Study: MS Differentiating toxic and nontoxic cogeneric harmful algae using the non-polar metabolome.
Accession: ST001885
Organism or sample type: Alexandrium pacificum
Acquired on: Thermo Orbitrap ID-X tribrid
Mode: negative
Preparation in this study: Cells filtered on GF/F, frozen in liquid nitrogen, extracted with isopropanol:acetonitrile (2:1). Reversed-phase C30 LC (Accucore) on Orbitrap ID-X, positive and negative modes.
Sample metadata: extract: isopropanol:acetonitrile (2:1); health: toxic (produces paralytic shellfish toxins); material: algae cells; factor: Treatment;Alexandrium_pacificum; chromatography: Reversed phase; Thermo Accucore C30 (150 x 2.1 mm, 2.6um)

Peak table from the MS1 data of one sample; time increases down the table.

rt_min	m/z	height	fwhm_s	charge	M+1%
3.17	739.573	1.3e5	3	-	-
3.17	675.557	1.3e5	11	-	-
3.17	524.441	1.3e5	4	-	-
3.18	711.505	7.5e5	6	1	45
3.18	493.427	6.2e5	5	1	38
3.18	686.477	5.4e5	4	1	44
3.18	665.463	4.9e5	4	1	44
3.18	481.427	4.3e5	4	1	42
3.18	692.421	3.9e5	3	-	-
3.18	481.463	3.7e5	10	1	41
3.18	423.384	3.7e5	5	-	-
3.18	707.583	3.5e5	10	-	-
3.18	607.567	3.1e5	9	1	57
3.18	605.515	2.7e5	6	1	52
3.18	607.494	2.5e5	4	1	43
3.18	691.479	2.5e5	4	-	-
3.18	425.400	2.1e5	3	-	-
3.18	485.433	2.1e5	4	-	-
3.18	766.547	2.0e5	4	1	68
3.18	975.609	1.8e5	6	-	-
3.18	564.507	1.8e5	4	-	-
3.18	495.370	1.8e5	3	-	-
3.18	769.465	1.4e5	4	-	-
3.19	666.495	5.8e5	4	1	48
3.19	1535.981	5.8e5	2	1	76
3.19	839.564	5.4e5	7	-	-
3.19	195.811	4.5e5	3	-	-
3.19	199.805	3.3e5	3	-	-
3.19	650.500	3.1e5	4	-	-
3.19	955.564	3.0e5	3	1	55
3.19	299.099	2.6e5	6	-	-
3.19	733.574	1.9e5	3	-	-
3.19	735.578	1.7e5	10	1	56
3.19	887.532	1.6e5	4	-	-
3.20	981.580	4.8e5	4	1	49
3.20	600.430	3.8e5	4	1	41
3.20	807.482	3.8e5	3	1	52
3.20	1143.633	3.7e5	3	1	63
3.20	341.004	1.5e5	34	-	-
3.20	578.487	1.3e5	4	-	-
3.21	877.216	2.3e5	3	1	71
3.21	931.489	1.7e5	2	-	-
3.21	1111.589	1.6e5	3	-	-
3.22	885.499	5.3e5	3	1	48
3.22	1689.108	3.9e5	3	1	111
3.22	1635.065	3.2e5	3	1	86
3.22	997.591	1.8e5	4	1	81
3.23	772.558	2.0e5	5	1	42
3.23	931.688	1.7e5	8	1	63
3.23	721.469	1.4e5	3	-	-
3.24	837.516	4.4e5	4	1	63
3.24	906.567	4.0e5	4	1	56
3.24	1915.199	3.9e5	3	1	99
3.24	1065.271	2.3e5	3	1	51
3.24	731.558	2.2e5	4	1	53
3.24	984.582	6.6e5	4	1	63
3.24	931.564	3.8e5	4	1	64
3.24	828.548	3.4e5	4	1	58
3.24	459.327	1.9e5	5	-	-
3.24	788.486	1.6e5	4	-	-
3.25	751.467	1.9e5	3	-	-
3.25	856.564	1.3e5	5	1	69
3.26	740.532	3.1e5	5	1	42
3.27	1688.161	6.1e5	3	1	131
3.27	723.542	1.2e5	6	-	-
3.28	753.472	3.6e5	6	1	37
3.28	493.463	2.4e5	14	1	47
3.28	576.507	1.6e5	7	-	-
3.28	649.468	1.6e5	8	-	-
3.28	662.464	1.4e5	4	-	-
3.29	839.498	6.1e5	5	1	51
3.29	721.599	2.2e5	14	-	-
3.29	1034.525	1.9e5	5	1	82
3.29	715.479	1.5e5	8	-	-
3.29	569.421	1.3e5	7	-	-
3.30	691.455	5.3e5	4	1	48
3.30	1639.093	4.3e5	3	1	107
3.30	743.511	4.3e5	4	1	45
3.30	652.560	3.1e5	9	-	-
3.30	806.535	2.9e5	5	1	70
3.30	688.462	2.9e5	4	-	-
3.30	681.567	2.1e5	12	-	-
3.30	737.630	2.1e5	9	1	57
3.30	665.609	1.3e5	14	-	-
3.31	650.500	7.1e5	4	1	37
3.31	716.532	5.5e5	4	1	44
3.31	1422.992	4.0e5	3	1	93
3.31	575.504	3.7e5	6	-	-
3.31	667.552	3.0e5	10	1	43
3.31	935.514	2.7e5	5	1	60
3.31	523.438	2.5e5	9	1	44
3.31	751.609	2.5e5	9	1	43
3.32	579.499	8.9e5	8	-	-
3.32	884.551	7.1e5	5	1	53
3.32	679.588	6.5e5	6	1	40
3.32	423.384	4.9e5	4	1	31
3.32	779.487	4.7e5	4	1	43
3.32	985.519	4.1e5	6	1	61
3.32	551.506	4.0e5	13	1	38
3.32	691.588	3.7e5	11	-	-
3.32	831.538	3.7e5	5	1	45
3.32	605.551	3.4e5	7	1	39
3.32	705.471	3.2e5	5	-	-
3.32	623.525	2.9e5	11	-	-
3.32	633.546	2.4e5	11	1	44
3.32	663.593	2.4e5	14	1	46
3.32	692.482	2.1e5	8	-	-
3.32	610.513	1.9e5	4	-	-
3.32	708.586	1.9e5	14	-	-
3.32	751.646	1.9e5	12	1	55
3.32	566.487	1.8e5	9	-	-
3.32	664.560	1.7e5	13	-	-
3.32	721.635	1.6e5	14	-	-
3.32	1257.857	1.5e5	2	1	73
3.32	733.599	1.5e5	15	-	-
3.32	821.651	1.4e5	14	1	62
3.32	763.646	1.4e5	12	-	-
3.32	722.602	1.4e5	17	-	-
3.32	791.641	1.3e5	29	-	-
3.32	750.597	1.3e5	4	-	-
3.33	607.530	9.0e5	12	1	55
3.33	495.443	4.7e5	5	-	-
3.33	760.558	3.6e5	4	1	36
3.33	639.557	3.1e5	11	1	50
3.33	605.515	3.0e5	6	1	32
3.33	735.615	2.4e5	13	-	-
3.33	511.438	2.3e5	8	1	42
3.33	749.630	2.3e5	8	1	52
3.33	737.594	2.3e5	10	1	54
3.33	637.577	2.1e5	15	-	-
3.33	623.562	1.8e5	12	-	-
3.33	1001.514	1.8e5	3	-	-
3.33	705.604	1.8e5	6	-	-
3.33	719.619	1.7e5	15	-	-
3.33	647.562	1.7e5	13	-	-
3.33	729.471	1.7e5	4	-	-
3.33	684.484	1.6e5	3	-	-
3.33	682.526	1.5e5	6	-	-
3.33	723.614	1.4e5	15	-	-
3.33	664.516	1.3e5	4	-	-
3.33	747.615	1.3e5	7	-	-
3.34	563.504	6.4e5	11	1	36
3.34	694.437	5.3e5	4	-	-
3.34	549.433	2.0e5	4	-	-
3.34	355.321	1.8e5	5	-	-
3.34	748.498	1.6e5	3	-	-
3.34	765.404	1.6e5	4	-	-
3.35	789.495	7.7e5	4	1	48
3.35	551.469	3.2e5	13	-	-
3.35	818.498	2.6e5	4	-	-
3.35	709.599	2.3e5	12	-	-
3.35	714.471	1.6e5	3	-	-
3.35	777.661	1.5e5	15	-	-
3.35	345.104	1.5e5	9	-	-
3.35	999.534	1.3e5	6	1	73
3.35	741.471	1.3e5	3	-	-
3.36	815.499	6.9e5	4	1	49
3.36	821.553	5.0e5	4	1	68
3.36	890.600	3.1e5	3	1	37
3.36	653.572	2.8e5	10	-	-
3.36	755.487	2.3e5	4	-	-
3.36	710.558	1.6e5	5	-	-
3.36	833.652	1.5e5	11	-	-
3.36	308.998	1.3e5	13	-	-
3.37	955.564	4.5e5	5	1	54
3.37	813.480	1.4e5	4	-	-
3.37	291.008	1.3e5	10	-	-
3.38	984.839	6.8e5	3	1	56
3.38	819.538	5.7e5	5	1	54
3.38	691.479	4.0e5	11	-	-
3.38	842.579	3.1e5	6	-	-
3.38	981.580	2.5e5	6	1	70
3.38	855.488	1.9e5	3	-	-
3.38	993.664	1.6e5	3	1	62
3.38	1095.633	1.6e5	3	-	-
3.38	678.576	1.5e5	25	-	-
3.38	1011.603	1.5e5	8	-	-
3.38	1183.909	1.5e5	3	-	-
3.38	975.533	1.4e5	4	-	-
3.38	654.576	1.4e5	13	-	-
3.38	1003.564	1.4e5	5	-	-
3.38	567.535	1.4e5	9	1	46
3.38	259.002	1.3e5	14	-	-
3.38	735.651	1.3e5	13	-	-
3.39	635.562	3.8e5	9	-	-
3.39	619.530	3.1e5	9	-	-
3.39	643.479	2.4e5	6	-	-
3.39	693.495	2.4e5	3	1	57
3.39	676.479	1.9e5	3	-	-
3.39	536.478	1.3e5	12	-	-
3.39	779.641	1.3e5	10	-	-
3.40	621.546	7.1e5	14	-	-
3.40	652.479	4.7e5	3	1	48
3.40	686.477	3.8e5	4	1	44
3.40	604.407	3.2e5	4	-	-
3.40	623.435	2.4e5	8	1	51
3.40	589.520	2.1e5	4	1	38
3.40	293.176	1.7e5	14	-	-
3.40	931.552	1.6e5	4	-	-
3.41	827.786	8.0e5	4	1	50
3.41	458.397	3.9e5	3	1	26
3.41	949.535	3.8e5	4	1	52
3.41	159.975	3.4e5	4	-	-
3.41	468.415	2.7e5	8	-	-
3.41	689.463	2.6e5	4	1	48
3.41	509.395	2.6e5	4	-	-
3.41	805.559	2.1e5	4	-	-
3.41	609.473	1.8e5	8	-	-
3.41	425.400	1.8e5	11	-	-
3.41	843.582	1.7e5	6	-	-
3.41	156.981	1.3e5	4	-	-
3.41	863.819	1.2e5	3	-	-
3.42	1010.854	6.9e5	3	1	66
3.42	651.484	5.7e5	4	1	39
3.42	773.500	4.0e5	5	1	47
3.42	878.600	3.9e5	3	1	42
3.42	861.585	3.4e5	5	1	62
3.42	525.454	2.5e5	13	1	40
3.42	791.543	2.3e5	4	1	57
3.42	373.010	2.0e5	13	-	-
3.42	505.464	1.9e5	6	-	-
3.42	620.534	1.6e5	8	-	-
3.42	871.519	1.4e5	3	-	-
3.42	192.989	1.3e5	17	-	-
3.42	323.013	1.3e5	24	-	-
3.42	391.001	1.3e5	38	-	-
3.43	1283.701	7.0e5	4	1	75
3.43	683.420	4.2e5	4	1	40
3.43	679.588	3.6e5	6	-	-
3.43	833.808	1.6e5	4	1	64
3.43	849.803	1.5e5	3	-	-
3.43	793.657	1.4e5	18	-	-
3.43	725.500	1.3e5	12	-	-
3.44	744.482	8.9e5	4	1	49
3.44	602.446	7.0e5	3	1	42
3.44	818.579	5.7e5	3	1	48
3.44	903.886	5.5e5	3	1	60
3.44	437.400	4.8e5	6	1	29
3.44	680.430	4.3e5	4	1	40
3.44	627.484	4.1e5	4	1	33
3.44	693.604	3.4e5	13	1	48
3.44	664.516	3.2e5	4	1	48
3.44	813.516	2.8e5	6	-	-
3.44	814.520	2.5e5	3	-	-
3.44	533.389	2.0e5	4	-	-
3.44	635.489	2.0e5	2	-	-
3.44	736.618	1.7e5	7	-	-
3.44	634.424	1.7e5	2	-	-
3.44	769.562	1.4e5	4	-	-
3.44	583.413	1.4e5	3	-	-
3.44	889.835	1.3e5	5	-	-
3.44	1079.287	1.3e5	4	-	-
3.45	743.487	5.1e5	4	-	-
3.45	509.495	4.8e5	7	1	42
3.45	622.549	3.2e5	13	-	-
3.45	933.502	3.1e5	3	1	40
3.45	197.808	2.4e5	2	-	-
3.45	577.483	2.4e5	5	1	32
3.45	630.423	2.0e5	3	-	-
3.45	672.488	1.7e5	3	-	-
3.45	807.575	1.6e5	5	-	-
3.45	170.833	1.5e5	3	-	-
3.46	609.546	6.4e5	5	1	33
3.46	628.461	5.0e5	7	-	-
3.46	1065.539	2.3e5	7	-	-
3.46	675.484	1.6e5	13	-	-
3.47	1632.005	4.4e5	3	1	109
3.47	697.449	4.4e5	3	1	40
3.47	869.542	4.2e5	3	-	-
3.47	173.436	2.7e5	3	-	-
3.48	1015.530	7.3e5	3	1	65
3.48	640.461	4.6e5	6	-	-
3.48	686.500	3.1e5	4	1	71
3.48	865.409	2.0e5	5	-	-
3.48	650.500	2.0e5	4	-	-
3.48	747.483	1.6e5	8	-	-
3.48	1615.033	1.5e5	3	-	-
3.48	771.483	1.4e5	4	-	-
3.48	542.292	1.3e5	3	-	-
3.48	653.442	1.3e5	3	-	-
3.48	595.494	4.0e5	12	1	47
3.48	649.577	3.7e5	6	-	-
3.48	721.450	3.6e5	4	1	63
3.48	1618.055	2.7e5	4	1	97
3.48	710.477	1.5e5	6	-	-
3.48	1536.983	1.4e5	4	-	-
3.49	173.435	3.0e5	9	-	-
3.49	1553.956	2.9e5	4	1	78
3.49	868.547	1.8e5	5	-	-
3.49	763.466	1.3e5	4	-	-
3.50	769.484	8.1e5	5	1	20
3.50	730.475	4.5e5	4	1	38
3.50	834.474	4.0e5	6	1	38
3.50	1064.536	2.9e5	7	-	-
3.50	759.491	2.0e5	4	-	-
3.50	771.546	2.0e5	4	-	-
3.50	1600.045	1.8e5	4	1	112
3.50	1632.072	1.8e5	3	1	53
3.50	805.503	1.7e5	4	-	-
3.50	813.481	1.6e5	4	-	-
3.50	1145.683	1.5e5	4	-	-
3.51	641.465	1.3e5	6	-	-
3.51	867.541	1.3e5	4	-	-
3.52	849.585	2.6e5	5	-	-
3.52	673.468	2.5e5	4	1	44
3.52	629.465	1.9e5	7	-	-
3.52	231.932	1.8e5	13	-	-
3.52	999.498	1.4e5	4	1	77
3.53	705.471	7.5e5	4	1	50
3.53	877.580	5.2e5	4	1	54
3.53	1366.976	4.8e5	3	1	67
3.53	1386.981	2.3e5	2	1	104
3.53	1557.990	1.9e5	2	1	75
3.53	809.509	1.9e5	3	-	-
3.53	1551.065	1.7e5	2	-	-
3.54	957.580	8.7e5	4	1	52
3.54	794.506	6.1e5	3	1	32
3.54	795.509	2.1e5	4	-	-
3.56	734.483	3.0e5	2	1	43
3.56	794.542	2.7e5	3	1	42
3.56	1625.101	2.6e5	3	1	144
3.56	620.489	2.1e5	8	-	-
3.56	1495.060	1.3e5	3	1	90
3.57	869.543	5.0e5	4	1	60
3.57	467.422	2.8e5	4	1	28
3.58	1764.234	2.3e5	3	1	135
3.59	1634.192	4.9e5	3	1	94
3.59	894.587	2.0e5	4	1	68
3.59	1504.151	1.8e5	3	1	109
3.59	983.595	4.5e5	4	1	62
3.59	972.604	3.0e5	5	1	59
3.59	951.235	3.0e5	4	1	90
3.59	842.561	2.5e5	4	1	60
3.59	654.477	2.3e5	11	1	47
3.59	1725.199	1.9e5	4	-	-
3.59	764.545	1.4e5	4	-	-
3.60	653.442	4.4e5	4	1	38
3.60	437.400	1.8e5	7	1	33
3.60	1595.156	1.7e5	4	1	102
3.61	367.264	5.9e5	2	-	-
3.61	633.429	4.5e5	6	1	49
3.61	816.563	4.2e5	3	-	-
3.61	551.469	2.9e5	12	-	-
3.62	659.445	1.9e5	5	-	-
3.62	1726.202	1.5e5	4	-	-
3.62	751.573	1.4e5	6	1	43
3.62	728.519	1.3e5	14	-	-
3.63	697.449	5.7e5	4	1	42
3.63	837.498	2.2e5	4	1	51
3.63	905.544	1.7e5	5	-	-
3.63	696.453	1.6e5	5	-	-
3.63	669.495	1.5e5	8	1	38
3.63	595.505	1.4e5	6	-	-
3.64	523.511	5.1e5	6	1	38
3.64	522.498	4.1e5	7	-	-
3.64	804.584	3.1e5	4	1	53
3.64	789.529	2.3e5	5	1	51
3.64	499.431	2.1e5	5	-	-
3.64	707.487	1.9e5	6	-	-
3.64	795.501	1.4e5	5	-	-
3.65	492.341	7.2e5	4	1	26
3.65	864.546	3.1e5	6	-	-
3.65	696.542	2.6e5	4	1	59
3.65	595.494	2.2e5	9	-	-
3.65	1732.168	1.4e5	4	1	103
3.66	679.458	8.2e5	4	1	39
3.66	933.567	5.4e5	6	1	52
3.66	1017.577	3.9e5	4	1	80
3.66	660.461	3.6e5	5	1	28
3.66	662.500	2.2e5	4	1	53
3.66	736.618	2.1e5	9	-	-
3.66	705.371	1.8e5	4	-	-
3.66	679.624	1.8e5	12	-	-
3.66	999.498	1.6e5	5	1	79
3.66	779.641	1.5e5	14	-	-
3.66	525.454	1.5e5	11	-	-
3.66	1259.701	1.5e5	4	-	-
3.66	761.630	1.4e5	10	-	-
3.66	681.604	1.3e5	12	-	-
3.66	747.651	1.3e5	12	-	-
3.67	867.530	7.5e5	5	1	50
3.67	591.535	6.2e5	6	1	39
3.67	425.400	5.1e5	11	-	-
3.67	722.469	4.9e5	3	-	-
3.67	651.557	4.6e5	9	-	-
3.67	917.546	4.4e5	4	1	58
3.67	679.588	4.2e5	10	1	51
3.67	623.562	3.5e5	11	1	35
3.67	665.572	3.3e5	9	-	-
3.67	293.176	3.1e5	9	-	-
3.67	565.483	2.9e5	12	1	43
3.67	786.530	2.8e5	5	1	50
3.67	663.557	2.7e5	5	1	34
3.67	849.584	2.7e5	4	1	64
3.67	709.599	2.6e5	11	-	-
3.67	581.551	2.5e5	10	-	-
3.67	707.583	2.5e5	12	-	-
3.67	1617.141	2.4e5	4	1	73
3.67	433.263	2.4e5	3	-	-
3.67	695.583	2.2e5	10	1	56
